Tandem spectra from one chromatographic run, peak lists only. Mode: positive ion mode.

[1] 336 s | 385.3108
        m/z rel_int [%]
=======================
   383.3318          15
   371.2487           9
   350.1870          12
   345.2241          10
   326.3292           6
   325.3253          21
   324.3272         100
   259.1172           7
   254.1345           9
   241.1166           7
   214.1538           7
   179.1507           8
   163.1492          10
   161.1444           7
   155.1453           8
   153.8381           9
   153.1258          20
   143.1142           7
   137.1468          20
   135.1211          21
   133.1038          13
   121.1043          12
   120.0963           8
   119.0926           7
   109.1073          11
   107.0861           7
    97.0629          11
    95.0894          11
    83.0821          10
    81.0735          12
    79.0559          10
    69.0712          21
    68.0632           6

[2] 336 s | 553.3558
        m/z rel_int [%]
=======================
   471.0463           7
   457.1371           5
   439.2985           6
   433.2542           5
   424.2402           4
   409.2934           7
   408.2818          23
   407.2769          82
   404.9300           5
   385.2162          20
   373.1547           4
   358.1918          28
   357.1876         100
   338.3140           4
   323.1646           4
   322.2372           4
   305.1281          11
   300.1463           5
   296.1841           7
   287.1170           5
   286.1814           6
   276.1958           5
   272.1221           5
   253.2106           8
   239.1647           9
   213.1011           7
   212.1408          13
   211.1326          74
   205.0830           4
   203.0889           4
   201.1226           4
   191.0561           5
   188.0631           5
   187.0594           8
   173.1447           8
   161.0192           5

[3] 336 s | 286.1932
        m/z rel_int [%]
=======================
   284.3325          24
   236.1346           9
   215.1062          10
   214.0885           8
   202.0852          16
   201.0774          12
   189.0784          26
   188.0779          11
   187.0592          15
   186.0574         100
   185.0942          10
   176.0672          12
   175.0615          65
   172.0786          12
   164.0909          14
   160.0743          11
   159.0678          11
   158.0646          10
   147.0636          34
   146.0600          22
   132.0883          10

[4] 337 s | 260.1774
        m/z rel_int [%]
=======================
   258.1537          47
   203.0889          26
   202.0909          25
   188.0685          62
   186.0580          37
   184.0724          26
   176.0791          46
   175.0667          74
   174.0601          36
   158.1848          23
   147.0681         100
   146.0572          36
   135.1088          32
   116.0518          35
   115.0583          23

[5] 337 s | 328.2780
        m/z rel_int [%]
=======================
   326.2468         100
   289.1402          12
   273.1324           9
   271.1206          23
   269.1024           9
   265.8708          10
   256.1707           7
   237.0758           7
   229.0580           8
   222.1176          10
   221.0981           9
   219.0221           7
   200.1070          13
   197.0486           8
   188.0805           7
   186.0909          15
   185.0794          30
   184.0806           8
   173.0860           9
   172.0779          25
   159.0666          29
   146.0649           7

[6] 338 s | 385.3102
        m/z rel_int [%]
=======================
   345.2375           3
   337.0499           8
   325.3304          28
   324.3269         100
   275.1277           5
   227.1045           4
   226.1546           5
   207.2158           6
   162.1458           5
   161.1361           4
   153.1312           5
   151.1467           6
   137.1393          10
   135.1207          17
   119.0929           7
   111.1207           7
   110.1085           5
   107.0864           8
    95.0858           5
    91.0555           5

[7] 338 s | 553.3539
        m/z rel_int [%]
=======================
   479.1750          18
   463.4972          10
   410.3008          16
   410.1940           8
   409.2852          50
   408.2819           9
   407.2739          81
   391.1595           9
   385.2190          29
   383.2023           9
   359.1425           9
   358.1891          12
   357.1891         100
   349.6752           9
   337.1435          13
   326.2090           9
   325.9903           8
   313.1270          13
   286.2004           9
   255.2235           8
   255.1319          11
   254.1453           9
   249.1907           9
   239.1567          11
   238.1572           9
   237.1451          20
   235.1079           8
   229.1574           9
   212.1238          14
   211.1337          91
   203.0985          19
   187.0578          37
   171.1381          11
   169.0496          26
   152.0099          14
   129.0661          11

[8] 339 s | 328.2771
        m/z rel_int [%]
=======================
   326.3817          12
   326.2490         100
   273.1437          17
   245.0924           5
   243.2002           6
   217.0800           9
   212.1165           7
   209.0826           6
   206.0339          12
   198.0941           7
   187.2254          11
   187.1120           5
   185.0807           6
   184.0760          30
   182.0979           5
   180.0480           7
   175.1049           6
   172.0834          13
   170.9964           5
   159.0737          13
   111.0871           9

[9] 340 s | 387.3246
        m/z rel_int [%]
=======================
   362.1686          10
   350.2594           6
   327.3266           8
   326.9346           6
   326.3301           5
   325.3358          35
   324.3275         100
   318.9625           6
   273.9975          10
   268.1628          10
   253.1808           9
   235.1762           6
   199.1663           8
   181.1608          10
   163.1537           7
   153.0568           8
   143.1069          13
   135.1165           6
   121.0975           9
   119.0859           9
   109.1075           8
    93.0736           8
    83.0532          10

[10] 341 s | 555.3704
        m/z rel_int [%]
=======================
   553.3471          14
   540.0114           9
   536.3296           9
   510.3045           6
   462.2766           5
   437.2046           8
   429.8259          11
   410.2911          13
   409.2958         100
   407.2725          21
   386.2307           9
   385.9829           5
   385.2215          19
   384.2136          11
   383.2029           6
   361.2957           9
   359.2270           6
   358.1920          13
   357.1854          46
   355.2154           7
   349.1509           7
   339.1712           7
   287.1393           5
   277.2143           7
   268.1732           7
   258.1543           5
   257.1823           8
   253.1504           5
   239.1650          16
   237.1425          19
   229.1357           5
   213.1388           8
   212.1257          11
   211.1333          55
   187.0566          22
   155.1456           8

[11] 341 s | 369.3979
        m/z rel_int [%]
=======================
   366.3231           6
   325.3331          48
   325.0703           4
   324.3287         100
   296.0312           5
   242.1674           4
   209.9867           6
   185.0947           4
   145.0502           5
   142.1593          11

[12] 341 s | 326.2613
        m/z rel_int [%]
=======================
   287.1069          10
   281.1869           9
   263.1244          11
   245.1075          14
   239.1516           9
   217.1683           8
   198.0973          10
   191.0471          11
   186.0933          10
   185.0875          51
   184.0807         100
   182.0979          12
   176.0676          11
   173.0948          10
   172.0816          24
   168.0834          30
   159.0695          34
   146.0267           8
   133.0206           8

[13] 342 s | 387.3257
        m/z rel_int [%]
=======================
   325.3303          44
   324.3287         100
   322.1572           6
   291.2141           7
   288.1982           8
   275.1694           6
   265.1750           6
   237.0857           7
   182.1663           6
   181.1617          15
   163.1452           5
   153.1262          17
   136.1258           7
   111.0836           6
   110.1015           9
   109.1006          15
   108.0911           9
   107.0928           8
    97.0955           9
    95.0826           7
    86.1009           7
    83.0879          10
    82.0685           8
    71.0504          10

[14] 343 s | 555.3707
        m/z rel_int [%]
=======================
   553.3126          10
   499.9179           8
   451.2148           6
   450.8628           5
   437.2170           9
   414.8276           5
   410.3027          23
   409.2955         100
   386.2234          13
   385.2200          44
   371.1997          11
   359.1855           7
   358.1863          14
   357.1922          73
   333.9087          11
   329.2430           6
   328.2953           7
   313.1103           7
   307.2441           9
   304.1794           6
   297.2822           8
   295.8881           7
   285.1764           6
   282.2454           7
   260.1752           7
   241.9785           5
   240.1632           8
   239.1619          38
   225.1678           8
   222.0986           6
   212.8221           6
   212.1358          21
   211.1318          45
   187.0697          10
   170.0555           8
   161.1325           8

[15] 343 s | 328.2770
        m/z rel_int [%]
=======================
   326.3891           8
   326.2474         100
   284.1977           5
   273.1431           7
   265.1958           6
   255.1313           8
   245.1074           7
   227.0656           5
   217.0739           8
   203.0163           7
   185.0876          13
   184.0756           8
   175.0539           7
   172.0734          26
   168.0831           8
   167.0764           6
   160.0807          13
   159.0726          33
   124.9928           8

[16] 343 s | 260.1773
        m/z rel_int [%]
=======================
   258.1537           7
   230.1494          11
   189.0784           9
   188.0719           9
   186.0581           9
   176.0673           8
   175.0642         100
   147.0697          29
   146.0650          14

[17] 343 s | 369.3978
        m/z rel_int [%]
=======================
   367.2682           6
   344.1186          10
   325.3253          28
   325.2150           5
   324.3279         100
   322.3403           9
   266.2556           6
   213.1384           8
   207.1053           6
   157.1045           9
   142.1628           6
   135.1237           6
   127.1541          10
   109.1140           7
   100.1132           7
    95.0888           9

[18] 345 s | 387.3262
        m/z rel_int [%]
=======================
   385.3863           6
   385.2565           5
   373.2290           5
   327.2570           4
   326.3290           5
   325.3231          10
   324.3283         100
   320.0901           5
   319.3265           4
   285.1873           4
   183.1226           3
   181.1567           9
   153.1310          13
   146.0343           4
   135.1238           5
   112.1239           4
   109.1007           5
   107.0889          10
    98.0703           5
    97.0630           6
    95.0889           5
    93.0673           7
    84.0552           6
    83.0829          10

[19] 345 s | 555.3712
        m/z rel_int [%]
=======================
   553.3037           8
   461.2762           5
   451.2828           5
   439.4861           5
   437.2307           5
   417.1289           5
   411.3044           6
   410.2953          36
   409.2965         100
   385.2227          35
   381.2510           5
   359.2024           5
   358.1911          20
   357.1931          73
   324.7137          10
   324.1626           5
   313.0966           8
   304.0129           7
   298.1843           5
   297.2714           5
   296.2064           5
   283.2531           7
   273.1478           6
   263.0517           8
   255.1621           6
   245.0322           8
   240.1763           8
   239.1658          26
   212.1348           5
   211.1320          75
   203.0255           5
   185.0164           6
   175.0624           6
   169.0431          11
   123.1117           7
   116.9876           8

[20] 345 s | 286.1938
        m/z rel_int [%]
=======================
   268.1207          10
   202.0861          12
   201.1228          10
   200.0756          14
   198.0934          20
   188.0716          21
   187.0646          10
   186.0573         100
   177.0753           7
   176.0709          12
   175.0655          77
   172.0814          10
   161.1407           7
   150.9976          15
   147.0760          23
   146.0616          22
   117.0566          10
    81.0670          14

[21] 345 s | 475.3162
        m/z rel_int [%]
=======================
   451.7298          10
   364.1781          11
   363.1725          27
   314.3572          11
   308.1139          17
   307.1135         100
   287.1389          10
   277.1928           7
   252.0611           6
   251.0486          34
   202.1002           6
   153.0014           6

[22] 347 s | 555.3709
        m/z rel_int [%]
=======================
   553.3890           7
   423.2041           5
   411.2881          15
   410.2924          16
   409.2899         100
   386.2288           6
   385.2168          24
   377.1797           7
   376.2766           6
   359.2023           8
   358.1939          13
   357.1922          64
   334.1419           5
   326.1394           7
   301.1355           6
   294.1257           6
   288.1983           6
   284.1871           8
   281.1224           6
   279.2020           6
   239.1591          38
   229.1451           8
   228.1235           8
   220.0139           5
   212.1381           9
   211.1328          46
   197.0578           8
   187.0623          28
   185.0944           8
   169.0493           7
   164.1564           9
   149.0303           5

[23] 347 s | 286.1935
        m/z rel_int [%]
=======================
   284.3329          22
   230.1109          13
   214.0938          18
   202.0838          32
   201.0776          12
   200.0811          13
   198.0881          15
   190.1581          13
   188.0743          53
   187.0642          14
   186.0583         100
   184.0726          11
   176.0759          15
   175.0639          23
   174.0558          12
   162.0725          13
   147.0721          27
   146.0643          16
    97.1007          17

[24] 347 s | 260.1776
        m/z rel_int [%]
=======================
   258.1519          28
   200.0846          21
   189.0698          18
   188.0798          26
   186.1539          31
   186.0582          86
   176.0656          35
   175.0667         100
   172.0898          19
   148.0670          24
   147.0706          41
   146.0602          64

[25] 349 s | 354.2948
        m/z rel_int [%]
=======================
   352.2675          90
   340.3217          23
   324.3483          29
   311.3129          30
   296.1628          20
   282.1811          24
   256.0993          34
   241.1463          28
   185.0856          37
   184.0811          26
   172.0759          48
   159.0678         100

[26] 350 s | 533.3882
        m/z rel_int [%]
=======================
   449.3076           4
   407.8854           3
   217.1772           3
   200.1758           8
   199.1703          32
   182.1590           9
   181.1603         100
   171.1418          40
   164.1549           4
   163.1524          76
   154.1300           6
   153.1317          59
   140.1559           5
   139.1163           3
   135.1201          26
   129.0965           4
   125.0988          10
   121.1021           5
   115.0788           3
   111.0870           9
   107.0861           9
   101.0592           4
    97.0654           3
    95.0868           9
    93.0734           7
    85.0279           4
    83.0871           5
    69.0765           6

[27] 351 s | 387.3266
        m/z rel_int [%]
=======================
   384.2558           3
   353.6905           6
   330.2382           3
   326.3463           5
   325.3372          17
   324.3255         100
   315.9296           3
   271.3340           3
   249.2604           4
   228.7687           4
   199.1692           5
   187.0505           3
   182.1662           3
   181.1610          12
   171.1460           6
   163.1485          14
   153.1353           4
   141.1235           4
   135.1168          15
   125.0926           6
   119.0578           5
   111.1118           5
   109.0975           5
   107.0840           9
   105.0774           3
    97.1031           5
    95.0887           6
    83.0829           7

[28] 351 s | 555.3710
        m/z rel_int [%]
=======================
   443.2751           3
   410.2934          13
   409.2937         100
   385.2219          16
   358.1924          12
   357.1882          49
   349.1381           3
   345.0532           3
   340.3255           3
   329.1272           3
   295.0662           3
   286.2137           3
   273.1324           3
   240.1674           5
   239.1665          12
   229.1431           5
   212.1418           4
   211.1323          56
   187.0575           7
   169.0480          11

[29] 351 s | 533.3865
        m/z rel_int [%]
=======================
   199.1707          24
   182.1662           8
   181.1607          89
   172.1418           6
   171.1386          37
   164.1533           9
   163.1488          52
   154.1295           6
   153.1293         100
   143.1024           3
   135.1203          20
   111.0798           8
   109.1023           5
   107.0884           7
   101.0592           4
    97.1026           3
    97.0633           7

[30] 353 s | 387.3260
        m/z rel_int [%]
=======================
   385.4559           5
   384.3517           9
   369.3962           6
   326.3316           9
   325.3276          41
   324.3282         100
   303.2015           5
   291.1377           7
   290.7137          13
   288.1870           5
   283.2848           8
   283.1560           5
   273.0374           6
   216.1263           5
   171.1209           7
   167.0762           7
   163.1451           8
   135.1161          15
   107.0926           6
   100.0748           9
    95.0887           6

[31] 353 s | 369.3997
        m/z rel_int [%]
=======================
   366.3288           5
   350.2822           5
   326.3726           6
   325.3298          18
   324.3276         100
   299.1751           4
   298.1837           4
   267.2650           4
   203.1160           5
   193.1934           5
   159.1240           4

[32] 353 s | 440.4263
        m/z rel_int [%]
=======================
   424.3449          11
   420.3497           8
   414.1783          13
   341.3235          13
   340.3201         100
   326.3116          11
   321.2880           8
   301.2956          13
   300.2799          24
   284.2618          34
   283.2668          36
   269.1335          11
   239.2495          10
   230.1589           8
   184.1674          12
   161.0918          16
   123.1212          11
    85.0219          18

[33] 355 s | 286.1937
        m/z rel_int [%]
=======================
   244.1747          12
   212.1160          17
   210.0971          16
   202.0910           9
   201.0817          10
   199.0670          11
   189.0511          16
   188.0727          88
   187.0571          14
   186.0559         100
   176.2280           9
   176.0588          10
   175.0649          72
   174.0518          15
   172.0980           9
   158.0726           9
   147.0758          21
   146.0612          27
   118.0585          11
   116.0587          15
    81.0727           9

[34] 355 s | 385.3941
        m/z rel_int [%]
=======================
   383.0948           4
   366.2794           4
   343.1852           5
   326.3464           5
   325.3374          34
   324.9562           3
   324.3284         100
   298.2500           5
   288.2090           5
   279.3190           7
   267.2862           4
   233.0984           5
   175.1213           5
   171.1349           5
   163.1452          13
   111.0466           6
    95.0826           6

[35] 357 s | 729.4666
        m/z rel_int [%]
=======================
   651.9523          10
   583.3815          30
   531.2913          11
   527.2007           7
   521.2611           8
   504.2594           9
   490.4148           8
   475.2999           9
   455.2719           8
   439.3436          11
   438.4572           8
   438.3346          11
   437.3224         100
   420.2977           8
   420.2062          10
   419.2314          10
   401.2444           9
   394.2024          10
   385.2184          14
   364.1947           6
   363.1703          21
   333.1286          22
   331.2351           8
   329.1156          10
   316.1076           9
   315.1101          34
   312.2470          15
   307.0987           8
   265.2475           9
   258.1843          13
   250.1871          10
   240.1674           7
   239.1675          23
   169.0465          14
   167.0187          10
   165.1786           9

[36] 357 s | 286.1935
        m/z rel_int [%]
=======================
   272.0800          16
   267.2131          18
   202.0893          21
   201.0864          17
   192.1142          16
   189.0783          19
   188.0745          74
   186.0577         100
   184.0810          13
   183.0706          20
   176.0587          19
   175.0645          70
   161.0838          14
   160.0420          12
   147.0758          40
   146.0590          43
   145.1036          18
    79.0538          19

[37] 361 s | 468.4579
        m/z rel_int [%]
=======================
   466.4177           7
   412.3640          13
   370.3522           8
   369.3570           9
   368.3508         100
   353.2946           6
   328.3114          26
   313.2724           7
   312.3129          14
   311.2948          66
   247.2516           5
   184.1759           6
   174.0431           6
   109.1005          10

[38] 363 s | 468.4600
        m/z rel_int [%]
=======================
   432.3382           7
   394.3533           6
   394.2520           5
   383.1062           5
   370.3490           7
   369.3522          11
   368.3530         100
   330.3301           5
   328.3246          21
   325.1376           5
   313.2833           5
   312.2946          37
   311.2933          62
   310.3120           5
   220.1077           7
   163.0390           9
   149.1310           8
   147.1218           5
   123.1112           9
   102.0963           7
    85.0688           8

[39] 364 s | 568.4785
        m/z rel_int [%]
=======================
   549.5449           6
   423.3024           9
   394.3695           4
   394.1508           6
   386.2189           9
   371.3705           6
   370.3640           8
   369.3570          16
   368.3528         100
   361.2213           6
   328.3311           9
   316.2180           6
   314.1865           9
   313.1705           8
   311.2989          24
   309.2239           8
   284.1646           8
   281.1000          12
   250.1865           8
   249.2800           6
   147.0445           6
   141.1610           6
   123.1243          18
   110.0945           9

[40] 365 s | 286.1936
        m/z rel_int [%]
=======================
   284.3044          11
   258.1530          10
   244.2438          10
   202.0904          19
   201.0830          24
   200.1110          10
   188.0714          17
   187.0604          39
   186.0555         100
   176.0668           9
   175.0644          79
   174.0597          10
   170.0984           8
   158.0642          14
    77.0435          15

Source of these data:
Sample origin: Pseudomonas aeruginosa
Instrument: microTOF LC
Extract: ethyl acetate/methanol
Genotype: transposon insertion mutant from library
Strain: PA14
Dataset: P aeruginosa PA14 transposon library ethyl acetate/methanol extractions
